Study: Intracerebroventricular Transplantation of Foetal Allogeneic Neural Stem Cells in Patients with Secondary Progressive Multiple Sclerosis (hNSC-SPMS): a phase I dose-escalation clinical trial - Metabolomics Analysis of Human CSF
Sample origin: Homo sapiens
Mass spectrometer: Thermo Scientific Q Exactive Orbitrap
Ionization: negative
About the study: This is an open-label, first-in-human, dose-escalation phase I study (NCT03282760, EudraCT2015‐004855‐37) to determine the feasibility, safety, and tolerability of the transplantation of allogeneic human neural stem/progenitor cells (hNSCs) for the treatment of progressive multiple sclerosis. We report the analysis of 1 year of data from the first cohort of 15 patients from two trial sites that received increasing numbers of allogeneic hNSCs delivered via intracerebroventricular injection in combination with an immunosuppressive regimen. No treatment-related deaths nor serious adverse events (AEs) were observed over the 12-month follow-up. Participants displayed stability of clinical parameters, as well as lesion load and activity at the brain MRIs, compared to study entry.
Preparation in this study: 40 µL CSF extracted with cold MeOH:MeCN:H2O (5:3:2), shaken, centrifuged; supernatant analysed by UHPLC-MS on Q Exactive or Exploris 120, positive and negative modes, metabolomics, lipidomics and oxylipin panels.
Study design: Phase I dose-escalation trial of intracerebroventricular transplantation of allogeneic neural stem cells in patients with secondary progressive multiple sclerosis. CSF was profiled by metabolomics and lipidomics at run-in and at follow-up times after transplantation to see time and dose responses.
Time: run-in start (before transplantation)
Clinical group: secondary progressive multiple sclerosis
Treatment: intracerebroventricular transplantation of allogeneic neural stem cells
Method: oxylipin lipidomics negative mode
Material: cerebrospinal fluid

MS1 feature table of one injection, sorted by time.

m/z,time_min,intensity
688.488,0.70,1.4e5
682.634,0.70,1.3e5
395.096,0.70,1.3e5
510.752,0.70,1.2e5
256.059,0.70,1.2e5
448.802,0.71,3.4e5
279.039,0.71,2.9e5
336.871,0.71,2.5e5
196.962,0.71,2.3e5
504.764,0.71,1.9e5
450.799,0.71,1.4e5
334.874,0.71,1.9e5
171.027,0.72,2.5e5
150.066,0.72,2.3e5
626.671,0.72,1.9e5
209.066,0.72,1.8e5
534.716,0.72,1.7e5
257.075,0.72,1.7e5
708.592,0.72,1.5e5
334.883,0.72,1.5e5
352.774,0.72,1.5e5
342.914,0.72,1.5e5
400.872,0.72,1.4e5
398.874,0.72,1.3e5
243.062,0.72,3.2e5
414.805,0.72,3.0e5
356.846,0.72,2.8e5
297.119,0.72,2.5e5
412.808,0.72,2.5e5
170.943,0.72,2.3e5
151.060,0.72,2.3e5
115.039,0.72,2.1e5
229.069,0.72,2.1e5
236.856,0.72,2.0e5
340.916,0.72,1.9e5
247.044,0.72,1.9e5
598.709,0.72,1.8e5
292.818,0.72,1.7e5
294.815,0.72,1.5e5
214.970,0.72,1.3e5
134.035,0.72,1.3e5
175.013,0.73,3.4e5
298.887,0.73,2.9e5
354.849,0.73,2.8e5
131.034,0.73,2.4e5
238.931,0.73,2.4e5
586.683,0.73,2.2e5
149.044,0.73,2.2e5
706.596,0.73,1.7e5
540.751,0.73,1.5e5
600.707,0.73,1.5e5
482.793,0.73,1.5e5
176.900,0.73,1.4e5
177.010,0.73,1.4e5
120.055,0.74,2.2e5
147.029,0.74,1.7e5
118.050,0.74,1.4e5
148.051,0.74,1.9e5
124.050,0.74,1.4e5
199.019,0.74,1.2e5
154.061,0.75,3.0e5
708.484,0.75,1.7e5
797.418,0.75,1.6e5
655.516,0.75,1.2e5
787.470,0.75,1.2e5
248.803,0.75,1.1e5
134.882,0.75,1.0e5
121.039,0.75,9.1e4
146.064,0.75,1.9e5
789.468,0.75,1.5e5
501.634,0.75,1.2e5
304.765,0.75,1.1e5
656.515,0.75,1.1e5
739.459,0.75,9.8e4
185.981,0.75,9.4e4
625.539,0.75,9.2e4
788.599,0.75,8.1e4
224.996,0.75,7.1e4
281.036,0.76,8.4e4
277.051,0.76,7.1e4
750.442,0.76,6.6e4
241.012,0.76,3.3e5
272.991,0.76,2.5e5
111.007,0.76,2.0e5
168.835,0.76,2.0e5
172.829,0.76,1.8e5
267.944,0.76,1.8e5
343.892,0.76,1.5e5
207.050,0.76,1.5e5
566.778,0.76,1.3e5
307.915,0.76,1.2e5
243.009,0.76,1.1e5
785.473,0.76,6.7e4
255.822,0.77,3.3e5
257.819,0.77,3.3e5
170.832,0.77,3.2e5
135.894,0.77,1.5e5
274.988,0.77,1.5e5
214.702,0.77,1.3e5
105.018,0.77,1.0e5
180.066,0.77,1.0e5
599.555,0.77,9.0e4
196.842,0.77,8.1e4
506.823,0.77,7.3e4
281.055,0.77,4.4e4
268.339,0.77,4.3e4
259.023,0.77,1.6e5
168.023,0.77,9.3e4
212.020,0.77,7.0e4
177.859,0.77,6.8e4
183.015,0.77,6.7e4
308.759,0.77,5.8e4
146.045,0.77,5.7e4
318.745,0.77,5.7e4
161.054,0.77,5.4e4
612.533,0.77,5.1e4
160.628,0.77,5.0e4
640.515,0.77,4.5e4
196.096,0.78,3.0e5
151.025,0.78,2.6e5
200.099,0.78,1.6e5
564.781,0.78,1.3e5
368.861,0.78,9.5e4
180.859,0.78,8.5e4
178.858,0.78,8.4e4
568.776,0.78,7.6e4
302.768,0.78,7.2e4
614.531,0.78,7.1e4
496.615,0.78,6.9e4
159.844,0.78,6.8e4
366.057,0.78,6.4e4
552.577,0.78,6.0e4
554.573,0.78,5.7e4
310.903,0.78,5.5e4
211.001,0.78,5.2e4
230.949,0.78,4.5e4
297.874,0.78,4.1e4
197.516,0.78,2.9e5
262.784,0.78,2.6e5
167.833,0.78,2.5e5
195.523,0.78,2.4e5
157.862,0.78,1.6e5
264.781,0.78,1.6e5
154.868,0.78,1.6e5
199.508,0.78,1.4e5
260.787,0.78,1.3e5
151.873,0.78,9.9e4
320.743,0.78,8.9e4
170.847,0.78,8.5e4
250.947,0.78,8.3e4
259.895,0.78,8.1e4
296.038,0.78,7.9e4
346.728,0.78,6.9e4
261.020,0.78,6.0e4
508.820,0.78,5.9e4
436.659,0.78,5.6e4
340.712,0.78,5.3e4
644.689,0.78,4.8e4
195.050,0.79,2.8e5
173.842,0.79,1.8e5
117.927,0.79,1.7e5
175.839,0.79,1.6e5
148.863,0.79,1.6e5
232.988,0.79,1.4e5
156.865,0.79,1.1e5
290.088,0.79,9.7e4
168.831,0.79,9.0e4
408.859,0.79,8.7e4
526.774,0.79,7.8e4
583.667,0.79,7.3e4
322.740,0.79,6.9e4
366.864,0.79,6.8e4
178.833,0.79,6.5e4
114.933,0.79,5.9e4
261.892,0.79,5.9e4
523.711,0.79,5.8e4
426.820,0.79,4.7e4
645.131,0.79,4.4e4
252.944,0.79,3.9e4
197.519,0.80,2.3e5
195.527,0.80,1.9e5
353.858,0.80,1.8e5
351.861,0.80,1.7e5
166.835,0.80,1.3e5
468.815,0.80,1.1e5
252.951,0.80,9.3e4
340.736,0.80,8.0e4
525.708,0.80,7.3e4
586.730,0.80,7.3e4
163.024,0.80,6.3e4
524.777,0.80,6.3e4
527.705,0.80,5.8e4
380.698,0.80,5.6e4
313.889,0.80,5.2e4
177.836,0.80,5.2e4
253.009,0.80,5.0e4
585.664,0.80,4.5e4
250.954,0.80,2.1e5
306.762,0.80,9.9e4
584.732,0.80,8.6e4
223.918,0.80,8.4e4
453.784,0.80,7.8e4
169.833,0.80,7.5e4
108.901,0.80,6.9e4
386.877,0.80,6.4e4
467.749,0.80,6.3e4
528.771,0.80,5.6e4
642.691,0.80,5.6e4
118.926,0.80,5.3e4
224.819,0.80,5.3e4
338.714,0.80,5.1e4
156.915,0.80,4.5e4
412.853,0.80,3.8e4
309.102,0.80,3.4e4
166.833,0.81,1.4e5
410.856,0.81,1.1e5
397.822,0.81,8.1e4
317.856,0.81,7.4e4
352.783,0.81,6.5e4
184.903,0.81,6.4e4
355.855,0.81,5.6e4
308.906,0.81,5.6e4
168.849,0.81,5.4e4
253.929,0.81,4.3e4
166.969,0.81,4.0e4
132.922,0.81,3.9e4
271.895,0.81,3.8e4
147.937,0.81,1.3e5
395.825,0.81,8.8e4
466.818,0.81,6.7e4
388.875,0.81,6.4e4
228.965,0.81,4.9e4
138.970,0.81,4.2e4
175.849,0.81,4.1e4
171.006,0.82,1.7e5
275.957,0.82,1.2e5
251.863,0.82,8.4e4
218.852,0.82,7.4e4
455.781,0.82,7.0e4
350.901,0.82,6.8e4
234.869,0.82,6.4e4
294.824,0.82,6.0e4
216.855,0.82,6.0e4
352.898,0.82,5.2e4
457.778,0.82,5.1e4
191.860,0.82,4.2e4
211.830,0.82,3.6e4
373.843,0.82,3.2e4
417.807,0.82,3.2e4
328.804,0.82,2.4e4
235.918,0.82,3.2e5
161.849,0.82,2.6e5
181.838,0.82,2.2e5
328.919,0.82,1.4e5
274.105,0.82,1.2e5
154.918,0.82,1.1e5
277.912,0.82,9.6e4
330.916,0.82,8.8e4
253.860,0.82,8.7e4
337.867,0.82,8.3e4
185.894,0.82,7.1e4
297.918,0.82,5.5e4
319.879,0.82,5.2e4
212.886,0.82,4.6e4
435.045,0.82,4.4e4
187.891,0.82,4.2e4
203.844,0.82,3.8e4
361.846,0.82,3.3e4
257.837,0.82,3.0e4
419.804,0.82,3.0e4
238.891,0.82,2.9e4
475.766,0.82,2.7e4
163.846,0.83,2.5e5
209.833,0.83,2.2e5
315.859,0.83,1.2e5
141.867,0.83,1.1e5
237.915,0.83,9.3e4
123.877,0.83,9.1e4
140.011,0.83,7.6e4
143.864,0.83,7.4e4
182.906,0.83,7.0e4
292.827,0.83,5.3e4
375.814,0.83,4.9e4
339.864,0.83,4.6e4
241.793,0.83,4.4e4
293.877,0.83,3.9e4
236.864,0.83,3.6e4
200.886,0.83,3.5e4
350.786,0.83,3.2e4
191.928,0.83,3.0e4
241.056,0.83,2.7e4
477.763,0.83,2.3e4
129.866,0.83,1.8e5
159.878,0.83,1.3e5
161.875,0.83,9.0e4
221.842,0.83,8.4e4
165.843,0.83,8.4e4
142.875,0.83,6.1e4
198.889,0.83,4.8e4
296.086,0.83,4.5e4
373.817,0.83,4.3e4
280.827,0.83,3.7e4
286.862,0.83,3.7e4
219.862,0.83,3.2e4
144.872,0.84,3.1e4
228.903,0.84,2.6e4
224.905,0.84,2.1e4
173.117,0.84,2.1e4
217.865,0.85,8.9e4
189.870,0.85,4.4e4
148.949,0.85,2.3e4
314.078,0.85,2.3e4
306.919,0.85,2.2e4
126.880,0.85,8.6e4
187.873,0.85,7.3e4
159.859,0.85,7.3e4
199.873,0.85,7.3e4
102.955,0.85,6.4e4
128.877,0.85,5.8e4
221.834,0.85,5.6e4
170.870,0.85,5.1e4
207.931,0.85,4.8e4
201.870,0.85,4.5e4
223.831,0.85,3.6e4
290.940,0.85,3.4e4
221.825,0.85,2.8e4
238.932,0.85,2.6e4
132.966,0.86,9.1e4
164.904,0.86,5.4e4
146.938,0.86,3.7e4
186.855,0.86,2.0e4
187.022,0.87,1.4e5
217.952,0.87,1.1e5
151.025,0.87,3.1e5
187.977,0.87,2.9e5
119.034,0.87,2.4e5
133.050,0.87,1.4e5
229.972,0.87,1.0e5
289.974,0.87,9.0e4
267.944,0.87,6.7e4
169.899,0.87,6.0e4
347.885,0.87,5.6e4
171.896,0.87,4.1e4
341.908,0.87,3.9e4
132.867,0.88,3.4e5
122.893,0.88,3.4e5
185.993,0.88,3.2e5
199.941,0.88,3.0e5
365.136,0.88,2.7e5
409.011,0.88,2.7e5
123.901,0.88,2.4e5
240.049,0.88,2.1e5
180.066,0.88,2.1e5
203.014,0.88,2.0e5
111.008,0.88,2.0e5
173.009,0.88,2.0e5
232.975,0.88,1.7e5
130.050,0.88,1.7e5
243.062,0.88,1.7e5
205.035,0.88,1.7e5
202.072,0.88,1.6e5
267.074,0.88,1.4e5
432.985,0.88,1.3e5
279.039,0.88,1.3e5
313.052,0.88,1.3e5
347.979,0.88,1.3e5
243.968,0.88,1.2e5
201.993,0.88,1.2e5
160.061,0.88,1.2e5
276.086,0.88,1.1e5
218.103,0.88,1.1e5
124.890,0.88,1.1e5
187.990,0.88,1.0e5
241.012,0.88,9.9e4
258.997,0.88,9.8e4
257.076,0.88,9.7e4
466.969,0.88,9.5e4
208.983,0.88,9.2e4
261.041,0.88,7.8e4
292.943,0.88,7.7e4
258.958,0.88,7.7e4
242.067,0.88,7.6e4
383.024,0.88,7.5e4
187.041,0.88,6.9e4
144.066,0.88,6.8e4
260.078,0.88,6.6e4
247.044,0.88,6.5e4
263.009,0.88,6.3e4
125.898,0.88,6.2e4
467.959,0.88,6.1e4
235.974,0.88,6.0e4
142.050,0.88,5.9e4
255.960,0.88,5.9e4
234.915,0.88,5.9e4
245.114,0.88,5.7e4
260.956,0.88,5.7e4
143.950,0.88,5.7e4
269.026,0.88,5.6e4
173.046,0.88,5.5e4
213.001,0.88,5.4e4
